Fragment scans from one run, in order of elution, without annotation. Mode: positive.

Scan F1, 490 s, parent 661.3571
109.0983;6.0
239.0848;5.9
265.0999;6.6
309.2751;6.9
313.2769;8.3
467.3702;7.3
507.4003;12.2
541.4025;14.4
542.4164;6.7
661.3568;100.0

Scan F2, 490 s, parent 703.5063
177.1085;11.1
282.2752;11.3
300.2901;12.7
365.1337;98.0
603.4415;15.1
700.4907;12.1
700.6221;21.2
701.4899;20.0
701.6345;20.8
703.5048;100.0

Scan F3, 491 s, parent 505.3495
161.0968;7.3
193.1186;7.0
239.2420;9.5
309.2779;9.5
310.2763;7.0
311.2889;7.0
313.2714;8.4
467.3681;9.8
503.3481;9.2
505.3482;100.0

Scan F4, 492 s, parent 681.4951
227.1288;12.4
337.1046;41.2
365.1339;100.0
366.1378;26.0
598.4858;32.6
599.4933;15.8
603.4428;58.2
604.4451;19.8
678.3243;15.4
681.4934;86.6

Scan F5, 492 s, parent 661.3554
195.0593;6.6
276.1477;7.2
341.3378;6.2
467.3708;7.6
541.4102;15.2
542.4048;13.9
581.4576;7.2
651.4678;13.4
659.4741;17.1
661.3540;100.0

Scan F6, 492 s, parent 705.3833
163.0748;3.3
365.1352;28.6
366.1404;7.8
409.3303;3.4
411.3617;4.0
585.4282;24.8
586.4327;10.3
587.4476;3.4
605.4512;3.6
705.3798;100.0

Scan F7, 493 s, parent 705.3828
361.2669;2.8
365.1337;24.8
366.1370;4.0
585.4341;19.1
586.4334;11.3
587.4435;3.0
604.4457;4.5
605.4467;4.3
703.4980;3.6
705.3828;100.0

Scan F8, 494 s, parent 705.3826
142.9379;4.8
163.0762;5.8
239.0859;4.7
365.1332;29.8
366.1347;6.3
585.4313;22.7
586.4382;12.3
604.4462;4.6
605.4470;5.5
705.3812;100.0

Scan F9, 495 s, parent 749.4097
173.1523;5.3
269.7210;4.4
629.4592;21.3
630.4582;9.5
647.4611;6.3
648.4728;16.6
649.4747;11.1
746.6459;5.7
747.4718;10.5
749.4081;100.0

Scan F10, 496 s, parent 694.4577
125.0959;6.7
211.0941;3.6
228.1296;3.4
399.2262;3.5
486.3740;3.6
509.3857;3.5
691.4478;6.2
691.4619;4.5
692.4797;3.4
694.4567;100.0

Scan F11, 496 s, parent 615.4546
133.0836;18.4
146.0907;16.0
377.2131;11.7
427.3622;11.7
606.9351;16.3
607.4530;11.7
613.3577;10.8
613.3888;11.1
613.4622;11.4
615.4537;100.0

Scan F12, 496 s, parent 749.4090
173.1529;11.9
231.1924;7.8
233.1767;7.8
269.7176;9.3
629.4589;35.4
630.4632;9.1
648.4775;14.0
649.4726;8.3
747.4638;16.1
749.4080;100.0

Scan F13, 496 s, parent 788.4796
221.1408;3.6
227.1263;4.7
309.2791;3.7
439.3969;3.5
673.4850;13.3
687.5441;7.7
688.5429;4.5
691.4964;100.0
692.5023;33.4
693.5084;4.7

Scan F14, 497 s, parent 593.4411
133.0847;5.2
177.1074;4.8
221.1422;4.6
341.3451;4.8
575.3892;4.3
584.9268;13.1
585.4280;17.6
585.9238;4.4
587.9044;7.0
593.4409;100.0

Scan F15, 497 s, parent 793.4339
309.2763;5.4
365.1359;14.2
673.4854;32.3
674.4794;9.1
692.4934;11.4
693.5021;8.7
790.6718;7.4
791.5433;6.5
791.6762;5.3
793.4361;100.0

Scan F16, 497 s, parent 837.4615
177.0902;8.4
231.1985;7.3
270.2230;9.6
717.5103;34.1
718.5083;10.7
736.5251;13.6
737.5284;15.3
833.5792;8.8
834.7079;7.5
837.4604;100.0

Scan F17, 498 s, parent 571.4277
102.0692;7.8
133.0824;17.8
147.0970;8.3
177.1099;16.8
221.1409;7.8
377.2157;10.3
562.9150;30.1
563.4100;30.6
565.3896;9.3
571.4263;100.0

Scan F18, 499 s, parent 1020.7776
115.1093;6.1
159.1345;4.2
173.1513;11.9
231.1933;7.2
233.1615;5.0
269.7231;4.5
439.3702;4.5
1003.7528;8.3
1018.6579;4.8
1020.7756;100.0

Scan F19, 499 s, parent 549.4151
228.1275;15.6
245.1377;18.8
341.3031;18.8
511.3958;22.3
512.4069;16.4
513.4043;13.7
540.8989;30.9
541.4050;15.9
547.3692;12.1
549.4140;100.0

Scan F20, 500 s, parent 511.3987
171.1031;10.7
173.1513;16.1
217.1147;6.4
221.1408;6.4
227.1253;8.3
267.2620;10.2
291.2161;6.6
493.4064;8.5
508.3643;6.4
511.3953;100.0

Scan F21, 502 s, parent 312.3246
105.0316;18.7
121.0980;7.3
149.0594;34.3
151.0731;7.6
183.0985;6.9
225.1442;7.3
227.0305;8.3
293.1828;7.3
293.2168;7.6
312.3238;100.0

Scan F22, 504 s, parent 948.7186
133.0858;9.2
177.0875;5.8
265.1777;6.5
276.1674;6.3
298.7442;6.1
520.7626;6.8
891.5409;6.1
933.6905;7.7
945.7029;9.4
948.7162;100.0

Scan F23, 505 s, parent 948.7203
154.0371;8.8
175.0787;7.4
291.2288;7.8
556.3962;8.4
633.4551;7.8
931.6749;9.5
945.7039;8.8
946.6274;16.2
946.7245;10.5
948.7170;100.0

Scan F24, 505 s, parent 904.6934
133.0899;13.0
336.2910;6.7
365.1290;9.4
887.6210;6.2
887.6564;7.0
900.8738;6.5
901.5884;6.7
902.6175;6.2
902.7020;7.9
904.6904;100.0

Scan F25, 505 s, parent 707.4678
107.0846;10.3
227.2014;7.8
365.1336;100.0
366.1370;18.6
367.1440;15.8
398.2657;7.8
643.4353;8.9
705.4531;18.3
705.5228;18.3
707.4661;16.7

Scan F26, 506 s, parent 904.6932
137.0926;3.3
143.1059;3.3
189.1250;3.3
270.2197;3.0
429.3831;3.5
801.4905;3.0
887.6693;7.0
888.6507;3.2
902.6787;7.6
904.6902;100.0

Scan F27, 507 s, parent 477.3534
105.0309;4.7
109.1019;5.5
125.0993;5.5
155.1011;5.3
173.1386;3.9
209.1161;4.3
225.0368;4.1
357.3073;4.1
439.4012;4.9
477.3542;100.0

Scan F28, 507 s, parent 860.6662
125.0948;6.0
185.1353;7.1
311.0258;5.2
453.1813;5.6
470.2949;5.4
489.3471;7.7
562.3632;5.2
825.5905;5.6
843.6344;7.7
860.6636;100.0

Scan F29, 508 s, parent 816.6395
131.0798;4.9
133.0813;7.0
429.2386;5.6
503.3037;6.9
547.3454;5.6
799.6110;7.7
800.6028;8.8
813.5215;5.4
814.6317;7.6
816.6410;100.0

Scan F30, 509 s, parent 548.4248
115.1122;20.2
117.0912;22.3
231.1930;19.2
295.2244;20.9
539.9108;43.9
540.4117;48.4
540.9167;46.3
542.3870;20.6
542.8881;21.9
548.4230;100.0

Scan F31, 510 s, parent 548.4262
115.1110;21.0
173.1536;31.2
277.2141;20.2
295.2278;23.5
539.9106;100.0
540.4131;56.8
540.9139;32.2
542.3949;26.6
542.8908;23.9
548.4268;64.7

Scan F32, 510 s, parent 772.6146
107.0819;12.6
151.1123;8.3
161.1397;8.3
281.1357;7.7
365.1382;10.2
519.3390;7.7
610.4988;8.3
755.5793;18.8
770.5325;11.1
772.6108;100.0

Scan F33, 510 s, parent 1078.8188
108.0867;3.9
115.1121;4.9
143.1071;3.7
227.1204;3.6
231.1954;4.8
232.2365;4.2
289.2340;5.6
350.1951;4.3
1075.7806;3.7
1078.8170;100.0

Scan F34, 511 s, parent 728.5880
125.0947;7.5
227.1249;19.1
341.3396;7.9
453.2415;17.8
454.2538;11.3
691.4687;12.6
711.5602;24.1
712.5623;9.5
725.5897;10.0
728.5876;100.0

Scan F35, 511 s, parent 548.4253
173.1525;27.2
269.7178;15.7
277.2180;18.2
295.2245;14.0
539.9109;72.1
540.4140;44.4
540.9157;19.4
542.3891;21.9
542.8910;12.2
548.4231;100.0

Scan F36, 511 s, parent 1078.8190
115.1084;4.8
173.1532;3.7
231.1971;4.2
232.1867;4.3
290.2320;5.1
347.2821;3.5
405.2352;3.3
1061.7914;4.9
1075.7693;4.0
1078.8164;100.0

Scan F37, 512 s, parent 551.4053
117.0916;20.8
295.2280;16.0
327.7577;14.0
539.9141;31.2
540.4112;29.1
542.3906;54.6
542.8914;23.1
548.4244;54.3
548.9319;51.6
551.4042;100.0

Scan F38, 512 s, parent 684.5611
133.0862;8.0
241.1062;5.6
245.1384;7.6
265.1639;5.7
297.3132;6.2
667.5341;33.5
668.5387;22.0
669.5372;5.9
681.5615;5.7
684.5612;100.0

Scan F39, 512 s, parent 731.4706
249.1035;15.1
337.0994;15.9
568.4974;18.0
711.5751;25.5
712.5497;14.6
728.5856;76.2
729.4514;15.5
729.5229;19.7
729.5906;24.3
731.4674;100.0

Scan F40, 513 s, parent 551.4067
173.1519;63.2
289.2339;40.2
539.9133;69.5
540.4137;46.5
540.9182;37.4
542.3897;44.8
542.8973;35.6
548.9240;51.2
549.4262;86.2
551.4071;100.0

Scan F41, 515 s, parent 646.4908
120.0850;13.8
245.1329;15.3
303.2213;13.2
309.2764;15.9
311.2845;13.8
337.1021;18.5
409.3600;16.9
643.1644;15.3
643.4830;21.2
646.4882;100.0

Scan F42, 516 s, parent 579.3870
151.1025;7.6
175.1299;7.0
281.2425;7.0
295.2232;9.8
302.2286;7.6
305.2813;8.1
562.3586;8.1
577.4005;15.5
577.4833;8.7
579.3833;100.0

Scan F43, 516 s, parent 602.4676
195.0658;21.0
323.1902;19.6
323.2581;24.1
365.1321;23.3
395.3528;25.6
411.3680;33.1
434.3276;19.6
599.4442;21.8
600.4174;24.1
602.4601;100.0

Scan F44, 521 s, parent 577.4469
115.1117;11.6
173.1526;23.7
174.1550;9.2
298.7460;9.9
568.9299;47.5
569.4385;40.4
569.9370;14.7
571.4110;11.2
575.4167;8.8
577.4438;100.0

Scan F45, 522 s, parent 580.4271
117.0891;18.7
173.1526;17.1
568.9305;18.4
569.4296;24.4
571.4118;18.7
571.9084;22.1
577.4448;39.9
577.9456;71.6
578.4453;30.0
580.4251;100.0

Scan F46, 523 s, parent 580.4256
173.1528;24.1
272.1969;11.3
568.9321;21.6
569.4323;21.2
571.4092;18.7
571.9107;13.1
577.4464;49.3
577.9459;72.2
578.4500;38.9
580.4238;100.0

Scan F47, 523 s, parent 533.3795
127.1175;7.9
141.1115;7.3
193.1185;14.0
211.1726;7.9
233.1099;7.3
284.2913;7.6
321.1630;7.0
530.3979;8.3
531.3788;7.9
533.3788;100.0

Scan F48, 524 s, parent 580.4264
173.1523;24.9
568.9315;20.7
569.4329;31.1
569.9303;16.0
571.4084;18.5
571.9098;15.8
577.4468;53.3
577.9496;54.6
578.4462;36.3
580.4246;100.0

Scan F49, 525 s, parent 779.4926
173.1535;19.2
185.1305;13.5
214.1516;15.2
269.7184;15.5
301.2120;13.5
359.2577;13.8
365.1346;22.9
777.5085;18.3
777.5443;22.1
779.4910;100.0

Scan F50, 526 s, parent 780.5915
173.1525;29.5
283.2600;18.0
365.1357;79.8
366.1337;23.5
481.2726;9.8
718.5388;10.4
777.5519;13.1
778.5794;14.8
778.6579;11.7
780.5898;100.0

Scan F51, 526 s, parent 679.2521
283.2599;46.7
337.1014;31.2
338.1045;18.2
365.1355;100.0
366.1361;32.4
675.4673;6.8
676.6075;18.2
677.4443;9.6
677.4926;13.3
677.6058;28.9

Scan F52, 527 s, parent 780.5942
173.1505;15.5
175.1311;8.7
365.1333;73.0
366.1365;12.0
772.0914;8.9
777.5389;7.5
777.5992;7.2
778.5761;8.4
778.6619;8.6
780.5931;100.0

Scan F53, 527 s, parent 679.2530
283.2615;38.1
284.2651;9.1
337.1040;72.0
338.1071;9.1
365.1339;100.0
366.1353;24.2
676.4823;11.0
676.6066;24.4
677.4555;10.9
677.6077;12.6

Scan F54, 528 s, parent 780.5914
115.1105;14.5
117.0895;10.6
173.1519;19.5
233.1708;14.7
283.2630;14.0
365.1332;100.0
366.1358;41.5
777.6149;12.3
778.6733;16.9
780.5917;95.9

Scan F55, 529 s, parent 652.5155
171.1092;9.8
267.1544;9.8
290.1913;9.5
337.1036;100.0
338.1071;22.9
411.3623;26.1
429.3791;16.3
617.4921;11.4
649.4689;13.4
650.4637;11.4

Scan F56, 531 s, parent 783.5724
115.1121;12.6
117.0901;10.5
173.1521;18.8
231.1956;9.9
365.1345;87.4
366.1378;19.7
780.5915;90.4
781.0931;100.0
781.5923;57.7
783.5674;88.6

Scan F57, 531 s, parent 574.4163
175.1350;13.5
179.1544;12.5
223.0785;14.1
229.1081;14.6
277.2072;18.8
317.1719;100.0
433.2547;14.1
539.4240;23.4
554.4232;13.5
574.4114;93.7

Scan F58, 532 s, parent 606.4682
117.0909;11.0
255.2272;13.1
301.2190;13.8
335.1724;9.0
423.3615;17.2
597.9499;40.9
598.4545;36.5
598.9631;9.9
603.4173;14.0
606.4675;100.0

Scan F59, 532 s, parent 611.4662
123.1156;7.6
149.0925;5.8
173.1522;6.6
185.1340;7.5
205.1886;6.1
215.1780;6.1
295.2256;6.7
423.3600;100.0
424.3633;32.5
608.9401;7.2

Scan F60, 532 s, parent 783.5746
115.1088;12.6
117.0896;13.8
173.1522;13.5
231.1911;15.4
365.1348;100.0
366.1371;17.0
780.5926;90.4
781.0955;93.9
781.5904;46.6
783.5713;66.4

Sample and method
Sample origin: Homo sapiens
Mass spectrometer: maXis
Sample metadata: material: skin swab
Dataset: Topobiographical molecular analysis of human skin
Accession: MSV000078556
